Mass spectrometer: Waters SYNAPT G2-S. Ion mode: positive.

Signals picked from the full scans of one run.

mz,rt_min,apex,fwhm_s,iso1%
551.357,12.64,4.8e2,3,-
425.223,12.66,1.3e3,5,28
441.199,12.66,1.2e3,5,16
840.327,12.66,4.7e2,44,56
526.413,12.67,7.9e2,12,-
638.632,12.68,1.2e3,27,33
708.589,12.68,1.1e3,23,46
414.440,12.68,7.1e2,7,-
217.102,12.71,7.5e2,5,-
550.449,12.71,5.5e2,39,-
820.536,12.71,5.2e2,5,-
864.566,12.71,5.2e2,5,-
928.740,12.74,5.1e2,20,63
309.207,12.75,3.9e3,12,21
705.534,12.75,5.8e2,10,-
733.482,12.75,4.9e2,8,-
235.167,12.78,5.3e2,28,-
113.957,12.81,1.7e3,50,-
642.469,12.81,6.6e2,12,-
551.521,12.81,5.6e2,32,-
87.997,12.81,5.3e2,19,-
137.982,12.84,5.0e2,73,-
305.248,12.84,4.7e2,32,-
98.955,12.87,4.6e3,69,-
139.982,12.87,3.7e3,69,-
100.950,12.87,2.1e3,75,-
124.958,12.87,9.8e2,55,-
847.446,12.87,6.7e2,11,-
165.986,12.87,5.1e2,44,-
297.242,12.90,3.7e3,11,17
341.271,12.90,1.9e3,9,-
325.215,12.90,1.4e3,104,-
236.167,12.90,7.2e2,18,-
99.506,12.90,6.7e2,33,-
115.958,12.90,6.3e2,40,-
182.958,12.90,5.9e2,48,-
228.230,12.96,7.9e2,17,-
137.102,12.96,5.5e2,74,-
233.149,12.96,5.1e2,83,-
122.958,12.99,8.9e2,49,-
664.539,12.99,5.6e2,46,-
556.461,13.02,8.1e2,13,-
419.292,13.02,5.0e2,8,-
141.978,13.06,1.4e3,65,-
512.431,13.06,1.4e3,9,-
99.962,13.06,6.1e2,68,-
407.346,13.09,2.0e3,7,-
111.085,13.12,3.8e3,124,-
341.271,13.12,3.5e3,9,-
363.316,13.12,3.1e3,9,-
357.245,13.12,1.5e3,11,-
140.113,13.12,9.2e2,95,-
453.796,13.12,6.6e2,70,-
113.101,13.12,6.4e2,21,-
169.140,13.12,6.3e2,21,-
195.119,13.12,6.1e2,17,-
105.947,13.12,5.2e2,54,-
665.036,13.12,5.0e2,43,-
614.471,13.12,4.7e2,51,-
155.124,13.18,2.4e3,115,-
126.097,13.18,2.2e3,97,-
178.104,13.18,1.1e3,43,-
141.953,13.18,1.0e3,57,-
208.153,13.18,5.8e2,13,-
163.093,13.21,2.5e3,93,-
884.708,13.21,8.8e2,19,54
442.311,13.21,5.2e2,88,-
143.953,13.21,5.0e2,50,-
664.487,13.21,5.0e2,36,-
269.100,13.25,1.3e5,8,16
241.067,13.25,3.2e3,11,-
184.031,13.25,1.3e3,8,-
213.034,13.25,8.9e2,8,-
197.039,13.25,6.7e2,8,-
268.092,13.25,6.7e2,11,-
193.141,13.25,6.2e2,38,-
730.598,13.25,4.6e2,30,-
111.069,13.28,6.3e2,27,-
170.091,13.28,5.2e2,52,-
103.949,13.31,1.0e3,68,-
663.480,13.31,9.3e2,38,-
235.166,13.31,6.6e2,27,-
885.717,13.31,6.1e2,17,-
204.121,13.34,9.5e2,88,-
355.287,13.40,1.5e3,17,-
196.153,13.40,6.5e2,43,-
311.259,13.43,4.7e3,11,-
917.440,13.43,2.0e3,9,40
441.308,13.43,1.7e3,79,-
901.459,13.43,1.6e3,6,-
327.232,13.43,1.0e3,17,-
96.954,13.43,9.2e2,23,-
664.560,13.43,6.9e2,19,-
823.350,13.43,4.9e2,50,-
110.065,13.47,3.7e3,108,-
140.076,13.47,8.3e2,68,-
719.550,13.47,7.8e2,65,-
326.219,13.47,5.1e2,11,-
663.482,13.50,6.9e2,42,49
215.101,13.50,5.9e2,66,-
181.141,13.50,5.7e2,60,-
459.289,13.50,4.8e2,21,-
133.058,13.53,1.1e3,68,-
189.110,13.53,8.6e2,71,-
419.383,13.53,7.0e2,13,-
218.138,13.53,5.4e2,85,-
153.108,13.59,4.4e3,106,8
122.065,13.59,3.1e3,90,-
138.097,13.59,2.1e3,89,-
190.105,13.59,1.5e3,98,-
194.137,13.59,1.5e3,94,-
177.109,13.59,1.4e3,113,-
256.264,13.59,1.2e3,15,-
135.061,13.59,9.4e2,60,-
191.126,13.59,7.4e2,79,-
107.054,13.59,7.0e2,42,-
164.089,13.59,5.6e2,29,-
121.070,13.59,5.4e2,91,-
135.073,13.59,5.0e2,45,-
164.098,13.59,4.9e2,23,-
154.092,13.59,4.7e2,32,-
206.100,13.59,4.7e2,51,-
126.061,13.59,4.6e2,42,-
840.681,13.62,1.9e3,19,60
180.120,13.62,1.7e3,70,18
111.072,13.62,1.1e3,46,-
139.092,13.62,9.3e2,89,-
125.101,13.62,7.7e2,47,-
216.122,13.62,6.4e2,29,-
162.098,13.62,6.4e2,70,-
83.054,13.62,6.0e2,55,-
154.129,13.62,5.4e2,62,-
221.149,13.62,5.1e2,21,-
136.081,13.66,2.4e3,110,-
150.097,13.66,1.9e3,96,-
148.082,13.66,1.4e3,100,-
161.077,13.66,1.4e3,87,-
457.283,13.66,1.2e3,60,-
219.133,13.66,7.6e2,56,-
340.325,13.66,5.9e2,8,-
68.043,13.66,5.6e2,64,-
108.049,13.66,5.3e2,36,-
152.096,13.66,4.7e2,115,-
270.279,13.69,6.7e3,8,-
179.125,13.69,1.1e3,87,-
97.069,13.69,1.1e3,75,-
494.581,13.69,8.2e2,11,-
123.086,13.69,7.8e2,103,-
120.050,13.69,6.2e2,49,-
192.156,13.69,6.0e2,103,-
282.279,13.72,1.7e3,7,-
167.125,13.72,1.2e3,98,-
114.096,13.72,9.2e2,74,-
931.803,13.72,7.7e2,58,37
536.182,13.72,6.4e2,34,-
167.088,13.72,5.4e2,105,-
220.153,13.72,5.2e2,21,-
187.094,13.72,5.2e2,34,-
151.093,13.75,3.7e3,108,-
192.121,13.75,1.8e3,99,-
640.612,13.75,1.5e3,13,54
164.113,13.75,8.2e2,88,-
231.134,13.75,7.0e2,38,-
441.332,13.75,5.0e2,47,-
550.646,13.81,4.3e3,21,49
165.109,13.81,2.2e3,80,-
229.118,13.81,7.7e2,29,-
948.778,13.81,4.8e2,23,-
205.118,13.81,4.7e2,40,-
149.077,13.84,2.5e3,109,18
610.599,13.84,1.6e3,13,-
152.113,13.84,9.5e2,99,-
677.467,13.84,4.8e2,29,51
139.081,13.84,4.6e2,44,-
166.129,13.84,4.6e2,70,-
703.577,13.88,4.7e2,73,-
413.275,13.91,3.3e3,13,23
429.250,13.91,2.0e3,13,34
149.018,13.91,9.7e2,11,-
95.054,13.91,8.4e2,62,-
552.655,13.91,4.8e2,10,-
393.305,13.94,2.7e3,11,22
241.118,13.94,5.0e2,80,-
414.273,13.94,4.9e2,15,-
137.077,13.97,1.5e3,85,-
174.086,13.97,1.3e3,76,-
409.280,13.97,1.1e3,11,-
181.104,13.97,9.2e2,79,-
202.105,13.97,9.1e2,78,-
152.076,13.97,5.8e2,23,-
147.061,13.97,5.3e2,30,-
188.089,14.03,1.1e3,72,-
206.137,14.03,8.6e2,81,-
797.649,14.03,6.1e2,26,-
70.058,14.03,5.9e2,45,-
229.117,14.03,5.3e2,29,-
297.220,14.03,5.2e2,89,-
166.112,14.03,4.8e2,17,-
124.081,14.06,4.0e3,109,-
796.651,14.06,2.4e3,15,42
